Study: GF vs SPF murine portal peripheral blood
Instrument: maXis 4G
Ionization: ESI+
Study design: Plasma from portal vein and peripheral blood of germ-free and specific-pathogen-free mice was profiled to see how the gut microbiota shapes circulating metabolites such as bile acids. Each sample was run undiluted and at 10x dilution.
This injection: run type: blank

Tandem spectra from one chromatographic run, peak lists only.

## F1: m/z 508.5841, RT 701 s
Main peaks:
508.5804
Other peaks:
172.9530,235.0320,268.3021,280.2487,294.0528,439.3615,453.2485,455.7485,479.2135

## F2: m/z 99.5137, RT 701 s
Main peaks:
79.0015,88.0053,97.0114,98.0084
Other peaks:
76.9345,79.9958,91.0084

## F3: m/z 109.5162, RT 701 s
Main peaks:
78.9990,87.0054,88.0057,97.0106,98.0135,106.0153
Other peaks:
80.9408,98.9503,99.9513,107.0195

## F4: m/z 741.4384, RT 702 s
Main peaks:
741.4410
Other peaks:
123.0431,149.0450,310.1729,430.0872,691.5087,712.5236,726.2684,739.4073,739.6058

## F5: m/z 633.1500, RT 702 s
Main peaks:
89.0635,631.4624,631.5085,633.1458
Other peaks:
208.0372,357.1431,374.1060,494.4351,630.4743,631.3566

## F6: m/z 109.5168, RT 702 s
Main peaks:
88.0045,97.0102,98.0113,106.0159
Other peaks:
78.9988,80.9418,89.0044,96.0107,98.9518,98.9630

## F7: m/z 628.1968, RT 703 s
Main peaks:
223.0660,225.0423,266.9995,285.0098,299.0615,355.0678,356.0713,371.1055,372.1016,445.1190

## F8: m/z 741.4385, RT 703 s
Main peaks:
741.4356
Other peaks:
89.0646,123.0478,144.9942,255.2335,355.9360,403.4920,427.1898,672.0979,739.5374

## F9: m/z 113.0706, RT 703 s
Main peaks:
83.0629,89.0028,98.0086,99.0071,100.0107,101.0110,102.0129,107.0128,110.0143,113.0724

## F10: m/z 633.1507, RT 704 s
Main peaks:
633.1495
Other peaks:
225.0434,226.0412,301.0628,356.0727,357.0704,371.1007,372.1045,373.1071,374.0990

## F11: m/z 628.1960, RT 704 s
Main peaks:
207.0325,223.0662,225.0424,285.0101,297.0854,299.0641,355.0706,371.1027,372.1018,373.0979

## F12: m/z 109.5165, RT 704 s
Main peaks:
88.0060,97.0111,98.0161,106.0159
Other peaks:
78.0022,87.0039,96.0096,98.9542,103.0173,107.0216

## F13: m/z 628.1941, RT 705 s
Main peaks:
207.0330,223.0646,225.0441,281.0523,285.0099,355.0704,356.0699,371.1024,372.1028,373.1023

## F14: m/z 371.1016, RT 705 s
Main peaks:
80.9492,111.0464,129.0567,147.0653,285.0060,355.0630,356.0687,369.1967,371.1008
Other peaks:
267.0012

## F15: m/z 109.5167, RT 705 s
Main peaks:
79.0006,88.0038,96.0111,97.0104,98.0138,106.0159
Other peaks:
80.9397,83.9947,86.0096,90.0124

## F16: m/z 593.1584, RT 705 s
Main peaks:
107.9695,177.0862,299.0590,355.0663,591.3535
Other peaks:
239.1187,248.9826,266.9952,329.3320,590.4644

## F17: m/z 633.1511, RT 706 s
Main peaks:
633.1507
Other peaks:
144.0783,223.0646,227.0387,313.1584,356.0706,357.0679,373.1024,374.1066,585.5505

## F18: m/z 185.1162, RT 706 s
Main peaks:
132.9683,185.1159
Other peaks:
114.9589,116.9738,117.9807,118.9684,123.0782,125.0626,148.9754,161.9711

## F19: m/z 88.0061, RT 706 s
Main peaks:
86.5071,87.0057,87.0932

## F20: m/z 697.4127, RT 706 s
Main peaks:
676.6014,694.6177,697.4147
Other peaks:
128.0819,209.0789,306.8645,327.1414,450.7486,675.5939,677.6266

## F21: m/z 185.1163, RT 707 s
Main peaks:
143.9608,161.9687,185.1142
Other peaks:
116.9748,117.9795,127.9735,131.0105,142.9390,145.9530,167.0644

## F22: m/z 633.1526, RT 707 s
Main peaks:
631.5426,633.1515
Other peaks:
133.0889,209.0250,285.0462,356.0713,470.0019,629.4587,630.3926,631.5807

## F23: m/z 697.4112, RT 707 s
Main peaks:
694.6213,695.5649,697.4134
Other peaks:
89.0601,240.1013,375.3262,439.3161,694.4483,695.4376,695.4667

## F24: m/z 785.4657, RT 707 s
Main peaks:
785.4661
Other peaks:
115.0764,309.1306,360.1566,447.1304,502.1511,760.8107,783.4153,783.5287,783.9564

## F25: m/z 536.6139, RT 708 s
Main peaks:
536.6132
Other peaks:
101.0629,123.0421,142.1261,146.1071,193.0850,282.2841,315.0567,517.3160,520.3128

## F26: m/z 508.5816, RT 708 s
Main peaks:
508.5834
Other peaks:
133.0846,146.0310,158.9279,211.0220,255.2855,332.1284,407.8609,438.8882,499.8683

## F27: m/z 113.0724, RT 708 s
Main peaks:
89.0043,98.0085,99.0060,102.0132,107.0135,110.0186,113.0717
Other peaks:
90.0012,100.0112,103.0112

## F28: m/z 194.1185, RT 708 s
Main peaks:
109.9575,135.0453,194.1179
Other peaks:
123.0805,124.9580,127.0742,143.9702,153.9470,155.9742,172.9502

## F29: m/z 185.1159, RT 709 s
Main peaks:
114.9559,115.9627,161.9683,185.1155
Other peaks:
98.9592,116.9719,132.9631,143.9652,155.9781,162.9765

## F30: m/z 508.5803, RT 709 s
Main peaks:
508.5834
Other peaks:
80.9489,106.0744,125.0608,137.1362,202.8934,233.1175,254.2447,256.3005,443.8185

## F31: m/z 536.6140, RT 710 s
Main peaks:
536.6110
Other peaks:
123.0432,156.0701,208.9529,282.2791,299.3121,303.9347,341.1502,356.0569,382.0916

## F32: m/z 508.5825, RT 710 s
Main peaks:
508.5827
Other peaks:
80.9468,103.0117,113.0629,168.0888,239.0969,241.2158,264.2759,341.1429,505.2328

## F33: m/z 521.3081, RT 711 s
Main peaks:
507.4128,521.3085
Other peaks:
132.9868,150.8830,187.1475,198.0539,213.1828,216.1493,296.3246,519.4719

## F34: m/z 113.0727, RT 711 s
Main peaks:
79.9989,89.0028,90.0032,98.0091,99.0082,107.0138,113.0725
Other peaks:
100.0072,108.0124,110.0162

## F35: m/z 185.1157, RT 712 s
Main peaks:
114.9587,117.9813,143.9615,161.9694,185.1141
Other peaks:
125.0339,127.9811,163.9405,179.9738,181.9968

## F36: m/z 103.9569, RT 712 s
Main peaks:
97.0151,103.9568

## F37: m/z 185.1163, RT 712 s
Main peaks:
116.9758,161.9695,185.1172
Other peaks:
101.9522,114.9565,115.9663,119.9737,143.9601,163.9678,179.9743

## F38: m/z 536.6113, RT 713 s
Main peaks:
536.6129
Other peaks:
85.1021,123.0840,125.1355,139.1505,149.9542,181.0858,193.0832,235.1311,534.3323

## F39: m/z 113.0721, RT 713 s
Main peaks:
89.0033,90.0013,91.0022,98.0083,99.0026,100.0112,101.0117,107.0147,110.0163,113.0706

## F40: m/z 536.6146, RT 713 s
Main peaks:
536.6094
Other peaks:
119.0866,152.0747,267.0371,282.2744,288.8067,333.2131,524.2697,533.4408,534.5884

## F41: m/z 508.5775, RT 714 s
Main peaks:
508.5785
Other peaks:
97.1019,109.0670,114.0700,121.0826,146.9479,161.0268,167.9245,187.0032,418.2531

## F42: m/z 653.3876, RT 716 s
Main peaks:
653.3858
Other peaks:
83.0850,129.0687,181.1042,209.7594,243.1227,315.1154,642.3632,649.8859,650.3492

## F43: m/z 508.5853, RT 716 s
Main peaks:
508.5830
Other peaks:
80.9527,95.0502,99.0826,126.9478,133.0929,151.1561,215.0187,219.0152,317.0923

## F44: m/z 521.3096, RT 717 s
Main peaks:
507.4076,521.3104
Other peaks:
123.0432,140.0479,185.0202,208.9116,345.1615,347.9726,498.8283,508.4168

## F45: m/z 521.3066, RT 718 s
Main peaks:
521.3076
Other peaks:
149.9798,207.0304,227.2033,270.3100,347.1429,393.2900,507.4177,508.4195,519.2620

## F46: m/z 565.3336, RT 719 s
Main peaks:
565.3358
Other peaks:
190.0044,273.2408,281.1626,347.1385,363.1824,437.0361,553.2760,562.9879,563.2628

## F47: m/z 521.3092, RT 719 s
Main peaks:
521.3064
Other peaks:
123.0800,169.0295,169.0492,221.0849,271.1334,307.1113,482.1446,507.4106,518.1039

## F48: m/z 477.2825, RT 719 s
Main peaks:
121.0138,475.3984,477.2846
Other peaks:
211.0989,221.0769,233.0375,239.1190,269.8452,317.2232,391.3027

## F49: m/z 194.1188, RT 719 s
Main peaks:
135.0457,138.0650,194.1181
Other peaks:
107.9651,129.9724,131.9580,166.9880,170.9503

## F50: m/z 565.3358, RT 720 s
Main peaks:
565.3353
Other peaks:
145.1216,243.0318,267.1227,357.0157,459.3580,490.4408,563.3271,563.4124,563.5703

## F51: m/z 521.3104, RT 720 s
Main peaks:
521.3071
Other peaks:
171.0076,268.3006,281.0529,284.3324,287.1117,507.4124,509.3949,519.2534,519.3832

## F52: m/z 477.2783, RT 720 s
Main peaks:
121.0145,477.2821
Other peaks:
137.0095,223.8829,404.2675,435.2918,475.2314,475.3179,475.3906,475.4224

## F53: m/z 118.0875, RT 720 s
Main peaks:
118.0870
Other peaks:
75.9358,76.9348,80.9419,90.9351,91.0572,98.9519,108.0251

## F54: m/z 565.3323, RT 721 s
Main peaks:
565.3364
Other peaks:
80.9500,178.9795,284.1132,310.3089,336.3347,393.2936,467.2131,495.7819,563.3281

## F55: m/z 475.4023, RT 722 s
Main peaks:
154.9940,165.1660,198.0881,243.0671,265.1558,364.1864,473.2904,473.3461,473.4293,475.4012

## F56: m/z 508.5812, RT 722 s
Main peaks:
508.5797
Other peaks:
131.0013,166.0916,203.0334,247.0167,349.2297,444.8231,471.4307,506.3489,506.5568

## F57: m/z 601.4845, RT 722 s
Main peaks:
179.0015,180.9764,181.0870,211.9939,229.0069,346.1570,601.4801
Other peaks:
115.0801,185.1048,194.9950

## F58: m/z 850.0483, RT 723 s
Main peaks:
808.0090,809.0046
Other peaks:
133.0880,245.9371,265.0262,299.9288,305.9876,372.1036,675.9832,850.0359

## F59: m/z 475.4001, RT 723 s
Main peaks:
158.0183,187.9924,245.0683,295.9988,303.8458,342.9445,472.7584,473.2455,473.4523,475.3935

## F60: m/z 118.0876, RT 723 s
Main peaks:
118.0867
Other peaks:
76.9351,80.9392,90.9408,98.9509,108.9466
